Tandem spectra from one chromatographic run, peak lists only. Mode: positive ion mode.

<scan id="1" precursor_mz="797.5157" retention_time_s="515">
<mzs>481.276 797.512 337.103 482.280 483.379 601.307 184.071 795.527 338.107 776.530 483.277 484.378 217.097 602.329 216.120 485.389 481.208 495.262</mzs>
<intensities>1000 872 571 308 229 164 142 119 107 60 59 52 51 49 47 44 41 40</intensities>
</scan>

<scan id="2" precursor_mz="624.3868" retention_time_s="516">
<mzs>262.996 180.989 319.057 449.187 237.050 244.978 393.124 481.278 622.423 579.331 450.188 281.010 337.107 199.003 337.065 234.998 621.414 411.352</mzs>
<intensities>1000 387 320 152 119 109 108 102 102 100 96 92 91 87 83 82 80 79</intensities>
</scan>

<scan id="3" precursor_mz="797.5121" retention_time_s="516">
<mzs>481.275 797.516 482.276 337.103 483.376 483.279 338.108 367.111</mzs>
<intensities>1000 908 415 294 177 86 74 58</intensities>
</scan>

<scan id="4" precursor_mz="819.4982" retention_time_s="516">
<mzs>819.494 365.130 481.280 601.310 184.072 503.291 177.113 501.298 439.734 365.267 199.025 329.155 547.342 801.588 817.540 452.209 817.494 409.959</mzs>
<intensities>1000 147 137 60 57 47 43 38 35 34 33 31 31 30 28 28 26 26</intensities>
</scan>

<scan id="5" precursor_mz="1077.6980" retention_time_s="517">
<mzs>601.309 602.312 499.378 603.319 500.376 1075.694 580.332</mzs>
<intensities>1000 373 182 92 56 52 50</intensities>
</scan>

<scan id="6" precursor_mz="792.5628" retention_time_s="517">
<mzs>481.276 337.105 184.074 775.529 776.534 482.277 415.241 790.510 503.311 601.304 371.217 479.266 483.380 133.082 125.131 265.250 789.482 789.584</mzs>
<intensities>1000 628 426 307 146 120 77 68 66 65 64 59 54 51 48 48 47 47</intensities>
</scan>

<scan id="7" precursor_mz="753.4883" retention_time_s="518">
<mzs>753.491 184.074 751.503 361.272 323.083 365.136 445.314 149.056 401.274 176.127 269.139 337.108 489.343 435.212 402.291 613.408 563.383 259.221</mzs>
<intensities>1000 304 110 99 93 91 84 81 71 70 65 65 58 56 54 53 53 47</intensities>
</scan>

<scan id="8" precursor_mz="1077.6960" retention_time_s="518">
<mzs>601.310 602.312 499.375 1075.681 497.361 617.302 1077.702 500.375 615.420 769.376 528.794 448.922 356.690 391.188 275.205 659.804 483.378 560.954</mzs>
<intensities>1000 349 206 167 79 79 78 75 74 71 65 65 62 62 59 57 57 57</intensities>
</scan>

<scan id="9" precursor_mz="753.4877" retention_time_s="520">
<mzs>753.489 184.073 436.210 367.103 361.268 401.278 435.210 365.134 445.310 337.110 439.278 251.121 357.256 665.443 362.274 391.316 751.498 571.295</mzs>
<intensities>1000 194 126 121 111 104 102 100 78 72 63 58 58 56 53 53 50 49</intensities>
</scan>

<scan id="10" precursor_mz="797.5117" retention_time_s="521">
<mzs>797.513 481.276 483.380 337.105 323.083 184.075 295.223 445.325 484.391 401.289 367.113 411.150 507.274 777.536 481.363 383.276 795.542 338.109</mzs>
<intensities>1000 248 185 167 91 83 58 52 52 50 48 43 41 39 38 38 37 31</intensities>
</scan>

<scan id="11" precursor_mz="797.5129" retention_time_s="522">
<mzs>797.513 184.077 481.280 483.384 484.381 337.105 445.313 776.557 401.284 411.140 777.529 463.242 776.523 297.143 338.112 479.250 795.507 437.345</mzs>
<intensities>1000 112 92 74 67 53 46 45 44 44 43 38 37 36 36 34 34 33</intensities>
</scan>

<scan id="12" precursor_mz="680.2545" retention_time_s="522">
<mzs>365.135 337.102 366.139 338.108 367.141</mzs>
<intensities>1000 449 306 131 54</intensities>
</scan>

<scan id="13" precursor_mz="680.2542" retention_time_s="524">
<mzs>365.135 337.101 366.139 338.110</mzs>
<intensities>1000 424 221 103</intensities>
</scan>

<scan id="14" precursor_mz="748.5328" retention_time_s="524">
<mzs>731.506 184.073 435.215 437.303 564.514 337.101 603.561 591.353 605.547 133.087 732.507 229.135 606.543 445.227 746.601 319.126 273.244 385.281</mzs>
<intensities>1000 770 323 274 177 167 130 127 127 123 123 122 119 117 116 107 105 105</intensities>
</scan>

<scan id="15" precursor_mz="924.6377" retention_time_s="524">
<mzs>922.010 923.017 908.610 907.601 133.085</mzs>
<intensities>1000 242 112 106 40</intensities>
</scan>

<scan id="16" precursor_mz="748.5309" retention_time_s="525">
<mzs>184.073 745.504 746.499 731.500 337.109 459.272 435.217 733.518 732.510 365.133 436.218 257.078 217.110 195.008 315.107 431.313 141.165 307.294</mzs>
<intensities>1000 582 479 446 243 190 187 154 153 136 135 113 110 109 102 102 101 100</intensities>
</scan>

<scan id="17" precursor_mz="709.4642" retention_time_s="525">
<mzs>365.133 709.457 184.072 366.130 337.104 185.077 707.457 649.448 203.050 367.138 293.205 507.367 357.263 505.364 124.996 189.110 213.052 507.256</mzs>
<intensities>1000 718 498 270 132 105 96 76 74 68 64 58 57 57 57 57 55 54</intensities>
</scan>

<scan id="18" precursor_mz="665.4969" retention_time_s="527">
<mzs>117.089 365.138 175.132 325.199 291.213 447.293 233.171 663.443 505.328 523.473 366.141 215.141 646.467 665.488 115.075 445.277 663.413 116.076</mzs>
<intensities>1000 610 605 483 303 285 265 250 208 208 199 187 182 180 171 171 168 165</intensities>
</scan>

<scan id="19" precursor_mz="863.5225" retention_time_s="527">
<mzs>551.318 552.320 863.523</mzs>
<intensities>1000 238 237</intensities>
</scan>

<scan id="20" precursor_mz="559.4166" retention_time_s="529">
<mzs>559.416 228.165 209.153 227.164 557.395 189.113 134.090 290.869 151.000 163.076 173.131 171.039 283.074 347.255 225.062 237.075 557.320 123.044</mzs>
<intensities>1000 111 95 83 64 63 56 53 52 51 50 50 50 50 49 49 48 46</intensities>
</scan>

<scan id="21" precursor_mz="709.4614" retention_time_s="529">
<mzs>365.136 709.463 184.074 366.138 337.099 707.481 186.075 135.115 401.290 367.128 338.104 357.263 164.931 140.071 707.397 191.067 245.035 335.233</mzs>
<intensities>1000 850 504 339 101 94 75 74 68 63 57 56 54 54 51 48 45 45</intensities>
</scan>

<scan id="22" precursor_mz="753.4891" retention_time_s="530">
<mzs>753.489 361.271 337.101 325.193 209.152 732.509 367.113 365.132 357.255 133.102 445.312 401.288 184.073 199.137 238.928 254.063 612.536 135.081</mzs>
<intensities>1000 93 82 77 62 59 52 51 48 45 44 37 36 35 34 34 33 32</intensities>
</scan>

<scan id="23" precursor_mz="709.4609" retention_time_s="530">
<mzs>365.132 709.465 184.073 366.140 707.469 185.074 357.254 323.084 401.283 337.108 402.296 163.111 279.057 229.142</mzs>
<intensities>1000 687 260 200 94 84 76 72 67 57 52 48 42 42</intensities>
</scan>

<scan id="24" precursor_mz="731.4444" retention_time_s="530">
<mzs>731.439 184.073 227.127 554.432 729.518 729.466 337.096 259.208 688.439 265.149 313.209 589.527 293.213 385.308 307.201 337.263 269.174 377.186</mzs>
<intensities>1000 422 48 47 41 39 38 37 36 36 36 36 35 34 33 33 32 31</intensities>
</scan>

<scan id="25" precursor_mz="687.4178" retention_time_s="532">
<mzs>687.416 685.463 349.173 365.137 684.407 183.118 199.044 164.918 231.078 369.206 415.241 124.999 409.089 289.048 522.814 236.116 294.175 685.533</mzs>
<intensities>1000 137 35 30 29 28 28 28 27 27 26 25 25 24 24 24 23 23</intensities>
</scan>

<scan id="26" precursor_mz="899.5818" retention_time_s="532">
<mzs>899.584 897.538 185.149 862.584 482.575 878.601 490.345 610.261 453.322 364.807 555.329 199.134 296.232 133.084 93.068 419.280 111.073 183.215</mzs>
<intensities>1000 113 111 88 86 83 81 80 79 78 77 76 69 69 67 67 65 65</intensities>
</scan>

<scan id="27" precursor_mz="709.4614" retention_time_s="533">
<mzs>709.462 365.137 184.074 401.286 357.255 323.087 279.057 707.460 337.102 707.392 706.385 295.220 366.135 419.231 133.084 707.523 437.230 706.486</mzs>
<intensities>1000 200 149 102 97 67 57 55 50 50 49 39 32 28 27 27 25 24</intensities>
</scan>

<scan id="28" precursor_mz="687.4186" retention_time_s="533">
<mzs>687.418 685.458 337.103 184.078 391.248 317.207 684.466 335.218 319.226 175.148 208.149 385.224 125.000 321.055 549.483 573.379 389.234 451.251</mzs>
<intensities>1000 96 48 44 40 39 35 30 27 25 25 24 23 23 21 21 19 19</intensities>
</scan>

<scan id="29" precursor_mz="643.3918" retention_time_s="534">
<mzs>643.396 641.475 191.101 313.023 295.224 365.146 233.149 133.086 279.222 301.216 111.080 164.922 277.104 137.097 250.114 326.211 385.251 247.164</mzs>
<intensities>1000 140 123 110 98 73 69 65 65 62 62 62 61 60 60 60 58 56</intensities>
</scan>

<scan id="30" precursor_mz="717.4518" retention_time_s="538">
<mzs>184.074 717.455 577.517 337.104 393.116 715.435 227.127 545.352 538.446 365.135 561.268 421.188 529.340 578.516 421.212 301.216 320.045 205.061</mzs>
<intensities>1000 848 264 229 159 158 144 144 122 117 115 110 110 106 102 97 94 86</intensities>
</scan>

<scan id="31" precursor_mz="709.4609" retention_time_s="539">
<mzs>709.461 365.135 707.399 184.071 357.258 401.284 706.385 707.487 366.137 705.377 179.147 195.126 337.102 378.331 279.063 437.232 149.061 169.122</mzs>
<intensities>1000 545 231 210 189 101 92 80 77 52 47 45 42 40 39 39 36 35</intensities>
</scan>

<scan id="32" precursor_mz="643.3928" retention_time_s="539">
<mzs>643.389 337.102 313.013 641.440 310.999 331.020 295.005 297.274 641.494 140.066 239.023 239.150 267.011 107.083 275.086 641.397 223.028 169.033</mzs>
<intensities>1000 84 74 70 54 54 49 39 38 36 34 32 32 31 30 29 28 28</intensities>
</scan>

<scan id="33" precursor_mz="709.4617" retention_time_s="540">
<mzs>709.462 365.134 707.395 184.074 706.383 401.285 707.453 707.511 651.327 366.135 357.261 706.558 185.078 438.224 271.263 377.240 397.288 268.123</mzs>
<intensities>1000 581 441 238 177 108 91 88 80 69 67 62 61 61 58 57 57 55</intensities>
</scan>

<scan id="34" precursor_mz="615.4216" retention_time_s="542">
<mzs>615.423 613.424 613.459 337.116 133.087 262.248 267.016 354.189 599.424 613.367 397.382 150.139 169.109 235.174 97.097 487.364 317.235 98.985</mzs>
<intensities>1000 102 66 49 44 40 39 33 32 31 27 26 26 25 25 24 23 22</intensities>
</scan>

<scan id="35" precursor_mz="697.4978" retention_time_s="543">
<mzs>175.132 233.178 117.092 367.059 447.294 291.215 695.461 389.247 563.379 99.081 479.205 157.102 553.263 695.547 505.336 697.503 599.434 186.122</mzs>
<intensities>1000 771 755 545 485 422 400 385 364 357 357 346 343 330 319 303 302 297</intensities>
</scan>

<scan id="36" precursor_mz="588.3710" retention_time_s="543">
<mzs>237.002 255.012 209.008 190.998 238.003 311.072 210.008 165.017 256.015 127.112 271.006 227.018 157.013</mzs>
<intensities>1000 957 621 303 183 141 107 84 60 57 51 44 43</intensities>
</scan>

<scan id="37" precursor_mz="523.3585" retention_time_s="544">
<mzs>523.358 309.275 521.345 267.120 521.380 313.266 227.128 211.086 209.078 245.132 79.054 137.100 193.047 265.115 165.129 239.129 309.113 405.305</mzs>
<intensities>1000 279 226 188 160 130 113 110 105 99 94 92 92 83 76 76 74 74</intensities>
</scan>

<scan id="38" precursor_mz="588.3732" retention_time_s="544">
<mzs>237.003 255.011 209.008 190.997 238.009 210.008 227.015 113.055 586.433 311.074</mzs>
<intensities>1000 616 356 164 138 90 50 48 48 46</intensities>
</scan>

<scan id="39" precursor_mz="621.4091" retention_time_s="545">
<mzs>621.405 337.103 357.258 313.232 338.109 239.018 619.434 567.271 285.024 351.140 313.091 295.219 393.202 369.155 323.139 147.118 238.109 269.205</mzs>
<intensities>1000 609 232 223 149 137 123 83 79 73 67 66 66 62 61 60 54 53</intensities>
</scan>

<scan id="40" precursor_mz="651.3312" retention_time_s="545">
<mzs>337.103 651.331 338.106 365.138 366.134 595.274</mzs>
<intensities>1000 166 143 43 43 42</intensities>
</scan>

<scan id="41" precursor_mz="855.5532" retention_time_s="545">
<mzs>855.553 853.553 834.589 221.138 483.379 545.331 853.501 517.314 537.282 164.920 323.083 337.106 445.319 852.577 435.342 255.134 157.084 503.395</mzs>
<intensities>1000 281 148 123 109 102 94 93 92 88 84 78 72 71 70 69 69 69</intensities>
</scan>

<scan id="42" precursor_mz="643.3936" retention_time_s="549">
<mzs>643.387 641.461 337.106 227.124 325.197 640.449 338.137 338.104 292.997 572.407 203.131 167.100 85.099 453.368 358.223 513.343 197.115 164.918</mzs>
<intensities>1000 147 124 81 63 61 59 57 54 50 49 44 42 42 41 41 40 39</intensities>
</scan>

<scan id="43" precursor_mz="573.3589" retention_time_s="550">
<mzs>257.025 165.017 183.028 211.023 337.098 239.016 258.039 193.012 365.140 571.391 139.041 167.033 313.093 153.006 431.256 121.070 239.174 407.098</mzs>
<intensities>1000 520 393 348 345 249 193 185 173 171 138 136 128 112 97 92 91 90</intensities>
</scan>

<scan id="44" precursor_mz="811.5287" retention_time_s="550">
<mzs>184.072 811.527 497.349 146.979 809.588 365.129 809.477 134.087 383.203 177.109 449.322 337.098 790.548 753.477 439.317 323.078 207.999 183.138</mzs>
<intensities>1000 818 198 175 175 168 159 151 149 129 113 101 101 98 97 96 93 93</intensities>
</scan>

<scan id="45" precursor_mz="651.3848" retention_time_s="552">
<mzs>337.102 278.987 338.106 335.048 207.004 409.126 353.060 250.995 363.114 339.108</mzs>
<intensities>1000 285 276 76 70 65 62 56 41 41</intensities>
</scan>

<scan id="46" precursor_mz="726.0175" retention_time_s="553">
<mzs>361.271 723.474 175.134 233.173 291.217 724.485 117.090 186.123 365.134 723.380 389.246 337.092 666.485 309.220 674.505 390.270 724.053 523.383</mzs>
<intensities>1000 943 898 880 578 527 492 392 390 348 306 288 269 260 247 211 211 200</intensities>
</scan>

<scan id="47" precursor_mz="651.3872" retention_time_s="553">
<mzs>337.104 278.988 338.107 207.006 297.001 250.993 232.982 335.046 409.125 223.002 649.425 353.062 260.977 279.991 339.107</mzs>
<intensities>1000 621 231 110 98 77 62 57 50 46 46 45 45 44 44</intensities>
</scan>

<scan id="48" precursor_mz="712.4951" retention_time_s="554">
<mzs>227.128 709.525 709.462 415.235 710.514 397.219 677.460 710.456 507.363 365.132 508.371 659.457 184.071 228.132 678.461 189.111 660.466 357.259</mzs>
<intensities>1000 481 426 368 316 302 262 254 244 239 230 150 148 148 143 137 133 132</intensities>
</scan>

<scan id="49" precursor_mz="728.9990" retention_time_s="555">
<mzs>728.994 184.074 726.479 175.132 447.289 505.336 186.121 389.249 233.175 361.276 727.478 725.559 117.092 157.102 365.139 157.124 337.101 371.233</mzs>
<intensities>1000 440 439 403 399 381 346 327 304 302 283 280 268 257 254 250 237 233</intensities>
</scan>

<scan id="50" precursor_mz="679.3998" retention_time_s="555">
<mzs>679.401 365.135 337.105 366.136 338.108 623.336 677.382 498.449 309.278 549.274 624.346</mzs>
<intensities>1000 930 591 281 158 83 67 59 46 44 39</intensities>
</scan>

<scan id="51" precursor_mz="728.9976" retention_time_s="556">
<mzs>728.996 447.292 175.132 233.172 389.247 186.121 273.182 679.456 291.216 726.555 117.089 563.371 157.120 727.479 726.498 553.422 725.563 505.330</mzs>
<intensities>1000 385 330 327 296 275 235 217 207 201 201 187 185 177 172 150 148 141</intensities>
</scan>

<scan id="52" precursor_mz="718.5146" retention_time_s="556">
<mzs>556.454 184.073 577.514 701.501 671.438 578.515 447.289 175.132 715.496 575.496 702.491 157.123 117.090 133.088 715.408 383.058 716.476 350.269</mzs>
<intensities>1000 523 512 298 234 197 191 183 181 161 160 142 136 135 123 117 117 114</intensities>
</scan>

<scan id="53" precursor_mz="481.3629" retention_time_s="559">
<mzs>481.365 479.343 135.117 115.038 349.189 479.420 223.132 193.127 416.363 144.103 341.322 425.364 465.349 247.167 219.003 245.145 187.094</mzs>
<intensities>1000 181 169 97 92 88 86 80 80 74 70 70 63 61 60 54 53</intensities>
</scan>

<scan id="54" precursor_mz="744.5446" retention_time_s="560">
<mzs>184.072 603.530 742.502 604.532 185.074 397.375 601.514 227.126 741.508 318.969 305.151 606.557 191.110 605.583 189.115 179.107 284.249 149.115</mzs>
<intensities>1000 362 215 186 126 120 78 76 70 63 63 63 62 62 62 61 61 60</intensities>
</scan>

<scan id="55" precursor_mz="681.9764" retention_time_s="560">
<mzs>365.135 337.102 366.138 401.211 679.439 680.409 679.396 507.342 197.010 175.134 281.140 183.066 133.083 680.476 251.184 679.612 454.334 227.137</mzs>
<intensities>1000 499 453 322 312 256 247 131 128 123 119 116 110 105 104 87 87 86</intensities>
</scan>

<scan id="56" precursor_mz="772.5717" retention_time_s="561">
<mzs>184.072 337.105 769.498 459.332 460.333 185.076 732.488 412.257 768.517 137.133 769.594 383.023 453.250 371.134 378.269 291.250 179.103 431.289</mzs>
<intensities>1000 268 160 142 113 107 100 97 94 93 88 87 86 85 82 78 76 76</intensities>
</scan>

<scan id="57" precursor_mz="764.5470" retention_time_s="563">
<mzs>584.486 184.072 585.493 337.102 566.487 602.489 745.517 586.501 365.136 120.965 337.276 275.236 761.393 309.273 577.523 737.456 567.470 289.261</mzs>
<intensities>1000 893 432 401 342 200 167 141 140 139 131 128 125 113 113 112 111 109</intensities>
</scan>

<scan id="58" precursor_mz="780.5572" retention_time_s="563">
<mzs>184.072 780.555 337.102 777.401 721.465 778.558 105.035 505.359 465.375 195.136 356.064 777.484 185.092 481.266 577.517 167.104 463.245 323.218</mzs>
<intensities>1000 576 189 93 92 89 80 79 76 75 73 72 69 67 63 62 61 60</intensities>
</scan>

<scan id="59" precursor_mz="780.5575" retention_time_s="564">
<mzs>184.072 780.553 309.279 215.127 777.407 721.478 146.987 778.525 311.278 406.279 179.101 282.234 599.500 721.335 462.333 585.406 184.028 337.108</mzs>
<intensities>1000 761 235 210 168 147 125 109 82 82 81 79 77 74 72 71 68 68</intensities>
</scan>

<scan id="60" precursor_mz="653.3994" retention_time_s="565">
<mzs>337.104 585.411 338.107 586.407 161.129 309.276 311.296 295.087 587.423 109.097 589.408 137.094 651.481 307.192 637.448 337.298 107.090 593.366</mzs>
<intensities>1000 962 473 231 119 112 105 92 84 83 78 76 72 68 66 65 65 62</intensities>
</scan>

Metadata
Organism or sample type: Homo sapiens
Instrument: maXis
Study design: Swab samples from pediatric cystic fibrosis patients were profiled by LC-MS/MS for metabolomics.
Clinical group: pediatric cystic fibrosis
Method: maXis LC-MS/MS
Study: Pediatric CF samples
